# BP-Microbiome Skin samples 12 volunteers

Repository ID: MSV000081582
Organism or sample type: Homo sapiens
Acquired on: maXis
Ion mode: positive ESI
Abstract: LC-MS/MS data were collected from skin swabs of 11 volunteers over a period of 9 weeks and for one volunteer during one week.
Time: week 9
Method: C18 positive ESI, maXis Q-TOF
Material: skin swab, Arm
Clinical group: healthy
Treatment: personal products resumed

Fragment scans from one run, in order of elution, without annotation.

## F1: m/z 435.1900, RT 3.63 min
107.048:49 111.082:56 121.040:100 123.080:72 139.054:63 155.070:40 160.114:59 161.053:43 163.040:45 167.070:41 169.103:58 181.124:52 187.008:50 222.125:42 233.131:41 243.116:54 246.157:39 265.142:39 267.078:46 279.078:47 281.070:44 297.182:45 315.167:39 327.212:41 331.086:44 352.073:48 362.126:51 373.164:44 378.131:54 393.195:55 394.091:47 397.115:45 399.242:41 409.161:40 417.217:46 433.106:39

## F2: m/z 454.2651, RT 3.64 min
101.024:74 132.053:58 137.060:42 155.070:50 173.081:50 175.078:48 180.116:49 189.124:49 192.038:55 215.024:50 229.118:38 231.081:47 237.106:57 241.099:47 243.156:82 245.144:58 253.145:59 261.130:45 262.143:47 263.194:47 273.089:49 279.154:43 295.167:58 295.201:52 301.192:39 313.177:61 334.186:48 347.074:60 349.185:54 383.192:42 394.252:48 437.237:100 439.263:47 452.231:43 452.266:50 454.266:57

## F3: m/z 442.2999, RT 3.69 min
93.069:27 99.048:18 103.079:38 104.076:29 129.091:50 140.074:19 143.087:28 143.106:19 147.097:26 149.135:26 155.070:22 159.119:19 171.097:28 173.119:18 178.015:22 193.051:38 199.100:16 199.136:19 226.083:25 230.909:21 235.160:18 247.106:18 267.117:27 272.210:21 295.167:24 315.108:17 317.661:23 358.067:23 367.240:21 382.197:20 400.120:30 402.278:20 425.298:18 440.297:25 440.368:21 442.301:100

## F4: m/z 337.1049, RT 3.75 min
99.044:91 109.099:68 129.094:25 130.083:52 135.118:78 143.106:68 152.072:64 173.134:49 181.057:94 219.075:74 221.074:62 225.130:60 229.121:53 233.098:62 274.948:66 279.196:61 283.117:87 311.999:18 315.182:66 317.110:100 319.289:58 321.173:66 332.063:18 332.237:42 335.008:30 335.190:90

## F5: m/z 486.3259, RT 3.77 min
101.059:17 103.075:28 117.071:14 123.039:15 147.105:20 151.039:23 151.110:16 173.129:18 191.125:14 193.057:13 197.130:14 203.077:25 207.114:29 209.119:26 212.134:20 215.208:19 250.128:14 259.120:17 259.152:19 261.166:16 263.168:20 270.239:19 325.170:14 325.945:17 327.223:15 337.249:27 340.132:15 351.216:17 365.976:14 367.217:15 394.186:16 425.228:18 435.268:15 467.295:16 484.240:15 486.323:100

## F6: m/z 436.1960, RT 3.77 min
82.919:52 127.076:100 137.027:47 140.076:61 143.104:47 149.811:49 152.116:54 155.096:65 167.072:82 173.058:54 184.071:48 186.981:54 188.117:46 189.059:49 190.067:91 193.090:50 197.074:56 198.990:47 205.087:95 217.080:46 219.101:52 235.096:77 243.162:54 261.127:50 264.081:47 265.106:94 266.108:67 279.104:78 293.125:56 294.225:47 299.084:60 303.096:54 309.211:48 333.050:60 401.156:61 427.231:47

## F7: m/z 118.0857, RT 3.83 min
83.880:2 118.085:100

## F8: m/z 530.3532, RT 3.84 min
123.080:16 143.106:21 167.101:16 177.067:16 179.064:21 181.081:16 207.066:20 228.171:21 233.107:21 249.116:22 249.151:21 283.157:16 296.186:21 301.107:17 302.114:16 310.148:20 321.182:28 332.125:21 344.742:18 385.761:16 411.227:16 460.278:17 462.345:18 469.093:22 469.278:22 478.291:18 488.308:20 494.243:20 497.244:18 497.373:17 498.113:18 513.333:21 514.320:17 525.295:22 527.293:19 530.354:100

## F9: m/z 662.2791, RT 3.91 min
117.092:44 123.043:45 153.092:61 163.035:44 177.054:85 179.117:51 179.141:49 180.068:50 181.050:77 181.089:45 191.066:100 201.057:44 209.081:97 209.119:72 210.083:56 225.154:67 233.114:47 245.076:50 245.150:50 260.084:51 263.155:45 310.053:67 348.138:47 349.107:81 375.110:65 385.119:57 418.155:69 441.227:58 445.174:64 478.213:49 519.148:53 525.089:50 625.128:50 630.253:58 650.201:56 656.105:50

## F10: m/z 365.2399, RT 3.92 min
115.077:10 127.111:44 142.126:62 149.118:32 165.092:18 167.070:61 173.006:51 175.136:35 179.131:54 208.128:36 208.995:39 217.143:22 223.148:28 246.188:35 252.084:23 258.056:26 262.169:40 289.227:43 293.207:33 303.198:43 304.194:35 305.113:46 305.211:100 305.249:23 306.206:26 307.141:17 325.948:59 329.237:30 334.142:25 345.199:39 346.242:41 350.658:9 355.727:40 363.114:24 363.178:10 363.207:74

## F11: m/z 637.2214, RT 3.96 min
167.065:20 170.090:26 179.067:29 209.077:25 235.121:25 255.047:22 272.160:23 289.224:32 309.242:20 351.168:22 353.194:22 357.124:30 379.210:21 405.262:21 408.117:24 431.164:20 435.233:22 440.145:24 440.189:29 475.080:18 482.238:20 509.092:28 519.234:18 600.328:23 607.137:28 613.069:28 615.833:18 616.243:22 620.296:25 621.302:17 627.387:23 634.322:24 635.216:28 635.305:19 635.394:18 637.227:100

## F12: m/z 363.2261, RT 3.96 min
90.979:46 95.088:45 105.036:64 107.089:36 125.062:39 131.089:51 133.097:39 135.077:58 151.113:100 157.084:36 163.078:46 163.139:51 167.070:54 185.110:36 190.936:37 246.135:46 251.119:49 253.152:64 260.164:48 264.088:34 273.185:46 287.199:37 288.214:50 291.071:53 293.207:48 303.198:75 304.205:43 307.099:39 312.189:33 325.127:56 325.231:57 329.190:39 329.226:45 335.179:40 347.189:42 363.224:46

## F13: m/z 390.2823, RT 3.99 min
101.972:48 111.077:44 115.073:54 116.068:43 135.119:43 145.115:47 158.088:49 179.147:41 187.096:46 192.146:55 217.142:100 231.117:39 232.128:45 244.817:59 247.134:43 249.113:54 250.942:42 256.118:56 260.116:40 279.194:55 291.171:53 297.162:45 308.683:38 313.208:52 320.096:44 325.120:49 336.241:44 339.117:39 340.125:49 354.255:38 357.210:56 359.083:42 371.225:58 373.243:44 373.272:42 373.345:45

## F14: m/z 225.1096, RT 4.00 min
145.060:49 145.096:37 196.168:32 203.086:49 207.137:31 208.946:30 209.119:34 217.943:22 218.804:10 225.106:100

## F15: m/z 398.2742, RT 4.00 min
99.046:21 103.074:29 124.088:31 125.060:24 131.105:34 138.102:21 147.104:44 167.067:27 172.074:34 177.067:26 177.091:24 183.101:26 187.109:31 217.123:40 222.157:33 226.882:21 227.094:28 235.050:20 235.130:28 265.139:23 275.173:21 279.174:28 317.140:34 318.203:26 319.150:19 335.226:26 341.237:22 343.259:29 360.252:29 361.264:21 375.137:32 379.237:32 380.225:32 381.187:35 383.118:22 398.277:100

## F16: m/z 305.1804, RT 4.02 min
99.111:64 113.060:100 126.098:27 135.112:50 149.089:31 149.128:98 157.122:41 159.202:79 167.109:58 167.142:60 169.047:49 177.125:46 196.929:70 220.073:33 221.116:34 230.145:41 236.119:47 245.148:77 246.156:49 246.163:32 246.173:44 251.094:78 253.009:47 259.085:37 261.147:8 287.156:65 305.180:69

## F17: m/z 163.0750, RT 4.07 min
84.957:25 88.077:41 92.946:36 105.032:72 125.987:26 127.093:72 144.109:49 149.069:39 163.079:100

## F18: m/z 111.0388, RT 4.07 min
88.021:100 90.947:44 99.012:89 100.032:86 109.038:87

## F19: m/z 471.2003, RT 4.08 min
102.064:54 107.046:45 118.084:54 140.069:44 147.069:47 149.096:40 176.108:47 177.109:52 178.870:50 191.111:46 210.077:38 227.112:37 235.074:74 249.088:44 261.098:50 279.164:53 290.998:36 309.147:100 310.154:75 311.174:52 312.976:44 315.182:42 340.914:52 351.261:49 373.195:33 393.215:41 413.221:43 417.264:38 421.281:43 432.312:54 439.238:48 451.273:38 456.261:42 460.244:49 468.275:40 469.265:62

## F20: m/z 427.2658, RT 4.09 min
103.077:16 105.083:13 129.085:12 133.081:11 137.020:13 138.090:14 150.110:13 155.068:18 163.111:12 165.113:17 169.116:16 175.149:12 180.077:14 193.084:12 202.101:11 204.081:12 210.112:14 223.092:12 225.112:14 237.131:11 248.903:13 263.158:31 306.087:16 307.152:11 313.159:12 339.096:11 358.248:11 359.811:11 375.253:11 377.111:13 377.239:14 379.199:12 385.125:11 393.221:14 396.126:13 427.264:100

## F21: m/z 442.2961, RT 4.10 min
104.078:43 117.088:70 121.104:60 141.111:72 152.045:56 155.075:53 170.991:43 177.114:60 179.070:53 192.077:56 209.116:60 220.121:47 228.159:66 235.154:82 246.160:48 254.146:53 255.104:52 265.142:43 278.149:50 301.723:51 310.208:67 327.173:48 337.144:43 373.226:46 385.180:44 385.238:44 389.232:100 400.248:60 402.263:73 408.241:62 410.147:64 413.172:56 422.302:61 426.258:60 427.231:59 440.243:61

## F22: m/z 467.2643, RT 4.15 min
77.025:70 100.105:80 109.100:63 137.062:52 139.051:59 151.110:63 167.034:62 187.133:54 191.104:48 199.102:52 199.147:56 233.125:68 249.072:56 251.130:70 251.160:85 252.128:100 253.006:49 268.131:53 277.211:48 322.169:44 323.186:68 325.162:46 329.092:65 353.201:51 360.271:61 385.245:53 389.232:56 406.315:81 414.246:52 431.271:57 433.188:64 433.271:62 435.252:61 437.115:68 448.262:55 449.255:45

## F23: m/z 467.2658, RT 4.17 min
89.061:38 121.036:46 121.064:44 125.053:45 157.119:35 167.072:42 172.053:36 195.100:39 228.120:42 233.131:34 245.135:33 246.128:69 251.125:69 252.099:47 262.088:49 265.054:40 272.157:39 280.124:52 301.102:36 302.186:50 347.215:50 359.151:41 422.138:33 423.291:38 431.251:35 435.276:39 447.253:34 449.270:70 450.171:33 450.263:100 451.196:42 453.301:39 458.714:50 465.255:41 465.270:66 465.316:64

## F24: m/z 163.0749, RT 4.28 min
75.023:57 105.031:41 125.982:32 131.047:41 141.037:5 143.039:5 146.056:42 158.153:5 163.071:100

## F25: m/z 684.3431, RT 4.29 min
149.098:42 171.089:39 173.080:35 176.081:35 183.138:36 198.085:37 217.101:100 235.127:38 262.127:53 309.137:38 328.173:39 329.190:35 335.180:38 345.162:35 347.256:38 352.215:36 353.232:87 354.239:37 371.239:39 389.187:40 400.215:34 429.765:36 433.209:63 434.201:36 474.455:35 489.160:36 505.156:38 508.262:39 513.087:44 629.389:40 649.331:53 650.304:68 667.316:66 668.314:46 669.307:39 684.349:64

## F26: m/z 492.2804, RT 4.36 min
89.059:55 106.071:52 109.100:69 121.061:72 133.086:61 139.073:53 143.085:82 147.115:71 163.118:76 165.054:54 167.039:60 177.077:53 234.106:64 251.126:59 254.142:72 265.106:62 267.114:52 283.177:76 283.311:66 289.173:60 305.139:68 375.198:61 393.116:67 400.235:67 405.238:59 431.176:71 432.204:64 435.040:68 439.234:74 445.165:54 457.228:58 467.123:62 474.204:62 476.263:53 490.242:55 492.280:100

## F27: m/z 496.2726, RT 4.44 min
90.860:50 95.051:45 99.044:44 111.043:44 112.045:56 115.075:42 124.079:62 129.059:38 133.087:57 155.073:66 173.087:48 199.088:35 201.110:67 203.142:37 217.108:76 219.116:42 245.155:41 251.132:44 262.179:40 263.150:100 264.154:36 274.105:39 277.158:37 289.204:43 353.257:36 355.162:39 384.224:37 396.003:54 405.282:36 418.231:43 433.204:63 442.289:37 453.264:42 456.236:47 459.298:40 493.271:36

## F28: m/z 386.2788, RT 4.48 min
93.073:20 101.865:17 114.092:19 123.080:14 136.091:18 158.098:14 161.064:15 166.059:17 171.100:17 182.092:15 195.092:15 195.111:18 229.202:16 231.072:17 231.175:16 234.929:17 238.081:20 245.104:16 250.153:16 262.150:17 267.089:29 309.113:16 314.660:16 318.221:15 326.189:17 331.227:19 341.287:31 342.233:14 345.244:18 353.227:17 357.141:17 361.109:15 367.274:16 369.128:16 383.418:14 386.279:100

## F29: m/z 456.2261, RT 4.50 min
109.100:67 123.114:38 155.105:100 159.064:59 178.060:57 203.114:57 229.068:58 233.186:44 239.125:40 245.063:50 247.297:54 253.104:49 278.122:42 291.178:43 298.150:39 319.193:37 323.273:58 341.285:37 346.845:49 349.207:46 357.139:71 368.670:54 377.142:46 395.242:41 402.235:41 405.286:46 418.223:49 423.038:43 423.148:42 436.289:43 437.261:41 440.205:43 440.497:41 453.268:38 454.190:43 456.226:80

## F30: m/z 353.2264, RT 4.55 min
109.077:36 109.104:32 137.915:4 145.099:55 179.101:37 185.110:47 187.787:4 192.110:34 193.126:26 199.055:18 207.098:39 215.051:34 229.043:21 271.020:42 274.899:28 278.261:53 283.167:39 289.816:42 294.038:42 295.065:32 323.126:45 327.205:29 334.742:48 335.195:32 335.223:28 335.281:29 337.034:28 337.213:43 351.214:100

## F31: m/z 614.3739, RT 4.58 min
89.057:34 89.072:15 95.954:19 124.085:15 133.086:16 139.111:15 145.054:16 163.062:78 167.073:14 169.083:17 177.110:20 185.156:14 186.115:15 190.118:15 193.958:17 199.128:17 219.216:22 237.219:23 243.148:15 255.233:100 256.233:24 265.168:14 273.240:22 283.187:16 287.162:15 289.131:18 328.102:14 335.215:14 350.237:14 442.264:15 449.269:15 529.072:21 560.356:15 586.801:15 604.212:17 611.344:20

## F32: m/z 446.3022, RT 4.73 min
93.071:40 95.045:42 134.106:46 153.086:53 183.101:43 183.152:47 193.090:41 208.143:21 223.056:31 235.078:52 251.172:42 257.095:47 262.176:47 271.158:42 279.154:29 280.188:27 283.104:35 287.189:50 291.205:36 297.128:47 346.841:55 351.075:41 371.220:39 383.196:45 395.252:27 400.293:57 409.274:52 410.258:29 421.265:23 426.323:25 427.264:46 428.275:34 429.251:100 431.279:22 444.247:33 446.300:48

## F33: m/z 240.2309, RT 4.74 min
89.065:20 90.069:11 105.034:16 115.041:24 132.040:25 160.139:2 163.073:14 171.048:19 180.958:17 184.170:21 205.065:18 205.119:25 221.080:23 221.160:18 238.182:25 240.232:100

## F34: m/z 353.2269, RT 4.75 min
81.069:32 99.044:62 121.066:35 123.107:54 125.093:40 135.088:16 135.114:64 144.099:44 149.096:49 159.076:52 168.972:36 175.786:7 177.128:39 180.101:29 181.124:35 183.085:61 187.115:46 192.077:28 199.145:44 203.171:38 221.116:37 227.130:47 240.226:36 253.009:31 265.942:24 286.173:24 295.191:36 301.250:26 304.090:44 315.224:40 333.213:33 335.210:33 337.249:21 340.151:51 351.213:100 353.227:17

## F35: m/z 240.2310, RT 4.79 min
76.038:51 81.035:52 95.084:42 105.029:89 123.118:32 162.132:40 163.073:46 167.134:41 197.127:44 198.203:52 205.116:41 207.134:34 221.154:61 225.112:54 228.114:43 233.089:66 240.231:100

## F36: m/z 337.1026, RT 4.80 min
129.089:56 132.843:7 133.102:52 175.115:47 176.071:64 181.089:100 184.162:64 185.078:53 206.923:73 236.131:53 258.180:20 270.922:51 275.153:70 291.198:40 295.116:50 297.889:53 299.731:73 305.127:55 319.285:49 320.316:73 321.160:67 331.093:26 335.212:59 335.295:21

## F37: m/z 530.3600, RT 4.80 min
111.079:63 123.085:75 125.097:99 140.064:70 143.104:96 151.081:53 151.105:63 195.136:73 235.166:68 261.179:77 267.156:52 287.145:51 299.146:81 301.140:51 311.224:100 333.115:62 339.106:63 341.215:85 362.243:59 365.269:56 385.699:66 429.213:58 469.003:58 471.326:66 487.039:67 490.203:51 490.291:52 494.579:60 496.220:58 497.310:58 498.477:79 499.267:52 511.301:64 512.255:62 528.256:73 528.662:70

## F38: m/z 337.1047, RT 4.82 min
83.048:57 95.020:59 125.093:60 132.987:41 152.121:67 153.069:67 153.106:67 163.119:56 169.098:78 177.051:69 177.072:40 183.098:53 193.117:69 205.074:7 219.219:41 229.190:66 257.079:31 259.886:35 278.889:73 279.187:26 294.089:43 303.186:73 318.132:53 318.998:60 321.103:62 335.175:85 335.215:59 337.108:100

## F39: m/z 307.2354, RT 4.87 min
105.074:78 111.117:49 127.107:66 138.144:60 140.064:51 153.121:78 159.114:65 163.073:100 169.041:48 173.113:61 177.125:51 220.065:47 225.172:58 265.242:73 277.095:67 278.148:57 289.173:40 289.220:47 301.730:7 304.867:66 307.231:53

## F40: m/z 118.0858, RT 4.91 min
107.523:23 118.085:100
